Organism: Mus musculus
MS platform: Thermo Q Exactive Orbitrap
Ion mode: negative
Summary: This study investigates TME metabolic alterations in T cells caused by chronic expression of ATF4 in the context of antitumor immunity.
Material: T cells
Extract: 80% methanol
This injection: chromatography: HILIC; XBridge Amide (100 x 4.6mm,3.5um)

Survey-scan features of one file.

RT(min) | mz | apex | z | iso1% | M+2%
6.28 | 259.8159 | 1.5e5 | - | - | -
6.28 | 158.8466 | 6.1e4 | - | - | -
6.28 | 134.9434 | 5.7e4 | - | - | -
6.28 | 176.9810 | 3.6e4 | - | - | -
6.28 | 118.0759 | 3.3e4 | - | - | -
6.31 | 128.0280 | 3.9e4 | - | - | -
6.31 | 180.0666 | 3.1e4 | - | - | -
6.31 | 168.9141 | 2.6e4 | - | - | -
6.31 | 116.0387 | 2.3e4 | - | - | -
6.34 | 146.8668 | 7.7e4 | - | - | -
6.37 | 60.0182 | 3.9e4 | - | - | -
6.40 | 154.9337 | 2.7e4 | - | - | -
6.42 | 77.0156 | 3.1e4 | - | - | -
6.42 | 198.9543 | 2.1e4 | - | - | -
6.45 | 88.9360 | 1.2e5 | - | - | -
6.51 | 112.0516 | 3.6e4 | - | - | -
6.51 | 243.0621 | 3.1e4 | - | - | -
6.51 | 200.9315 | 2.1e4 | - | - | -
6.54 | 89.0301 | 3.9e4 | - | - | -
6.54 | 146.8756 | 3.6e4 | - | - | -
6.54 | 129.0518 | 2.9e4 | - | - | -
6.57 | 514.9936 | 3.0e4 | - | - | -
6.60 | 128.0298 | 1.7e5 | - | - | -
6.60 | 89.0023 | 9.0e4 | - | - | -
6.60 | 128.0446 | 2.9e4 | - | - | -
6.60 | 131.0764 | 2.4e4 | - | - | -
6.62 | 126.0041 | 3.7e4 | - | - | -
6.62 | 156.0433 | 3.6e4 | - | - | -
6.62 | 133.0756 | 2.1e4 | - | - | -
6.65 | 211.1087 | 4.3e4 | - | - | -
6.65 | 132.9542 | 3.4e4 | - | - | -
6.68 | 89.1129 | 1.8e5 | - | - | -
6.68 | 127.8823 | 1.3e5 | - | - | -
6.68 | 178.9497 | 8.1e4 | - | - | -
6.68 | 218.9024 | 3.0e4 | - | - | -
6.68 | 659.3329 | 2.6e4 | - | - | -
6.68 | 223.1089 | 2.4e4 | - | - | -
6.71 | 128.1876 | 2.5e5 | - | - | -
6.71 | 128.0285 | 1.1e5 | - | - | -
6.71 | 231.9526 | 4.0e4 | - | - | -
6.71 | 766.0092 | 3.3e4 | - | - | -
6.71 | 71.0089 | 3.0e4 | - | - | -
6.74 | 112.9992 | 3.9e5 | - | - | -
6.74 | 694.6707 | 1.0e5 | - | - | -
6.74 | 302.9809 | 1.0e5 | - | - | -
6.74 | 127.9978 | 7.6e4 | - | - | -
6.74 | 496.3271 | 6.1e4 | - | - | -
6.74 | 255.1349 | 5.3e4 | - | - | -
6.74 | 185.0223 | 5.2e4 | - | - | -
6.74 | 502.3181 | 4.5e4 | - | - | -
6.74 | 549.9955 | 4.3e4 | - | - | -
6.74 | 481.3231 | 4.2e4 | - | - | -
6.74 | 291.2095 | 3.9e4 | - | - | -
6.74 | 599.4912 | 3.8e4 | - | - | -
6.74 | 640.9992 | 3.8e4 | - | - | -
6.74 | 201.0324 | 3.6e4 | - | - | -
6.74 | 518.6540 | 3.6e4 | 3 | 121 | -
6.74 | 328.9830 | 3.0e4 | - | - | -
6.74 | 201.9674 | 2.7e4 | - | - | -
6.74 | 154.0257 | 2.3e4 | - | - | -
6.77 | 499.6557 | 2.0e5 | - | - | -
6.77 | 408.9874 | 1.5e5 | 3 | 37 | -
6.77 | 488.4919 | 1.3e5 | - | - | -
6.77 | 437.4861 | 1.2e5 | - | - | -
6.77 | 332.4782 | 1.2e5 | - | - | -
6.77 | 167.0482 | 1.1e5 | - | - | -
6.77 | 427.6539 | 1.1e5 | - | - | -
6.77 | 352.9889 | 9.6e4 | - | - | -
6.77 | 127.0168 | 9.5e4 | - | - | -
6.77 | 551.9923 | 7.8e4 | - | - | -
6.77 | 380.4886 | 6.9e4 | - | - | -
6.77 | 213.0879 | 6.6e4 | - | - | -
6.77 | 696.6667 | 6.4e4 | - | - | -
6.77 | 196.0559 | 6.0e4 | - | - | -
6.77 | 276.4795 | 5.6e4 | - | - | -
6.77 | 692.6734 | 5.5e4 | - | - | -
6.77 | 553.9912 | 5.3e4 | - | - | -
6.77 | 458.9953 | 5.3e4 | - | - | -
6.77 | 405.9920 | 4.8e4 | - | - | -
6.77 | 514.6605 | 4.6e4 | - | - | -
6.77 | 550.6604 | 4.0e4 | - | - | -
6.77 | 215.0327 | 4.0e4 | - | - | -
6.77 | 543.4908 | 4.0e4 | - | - | -
6.77 | 463.6543 | 3.7e4 | - | - | -
6.77 | 128.0108 | 3.6e4 | - | - | -
6.77 | 210.0716 | 3.4e4 | - | - | -
6.77 | 319.2410 | 3.0e4 | - | - | -
6.77 | 554.6570 | 2.5e4 | - | - | -
6.77 | 661.3303 | 2.3e4 | - | - | -
6.79 | 354.9859 | 4.8e5 | - | - | -
6.79 | 331.4797 | 3.2e5 | - | - | -
6.79 | 357.9814 | 2.7e5 | - | - | -
6.79 | 464.9864 | 2.6e5 | 1 | 39 | 33
6.79 | 463.9875 | 2.6e5 | - | - | -
6.79 | 409.9863 | 2.4e5 | - | - | -
6.79 | 498.3241 | 2.3e5 | 1 | 14 | 57
6.79 | 407.9893 | 2.0e5 | - | - | -
6.79 | 383.4841 | 1.9e5 | - | - | -
6.79 | 489.4905 | 1.8e5 | - | - | -
6.79 | 115.0036 | 1.8e5 | - | - | -
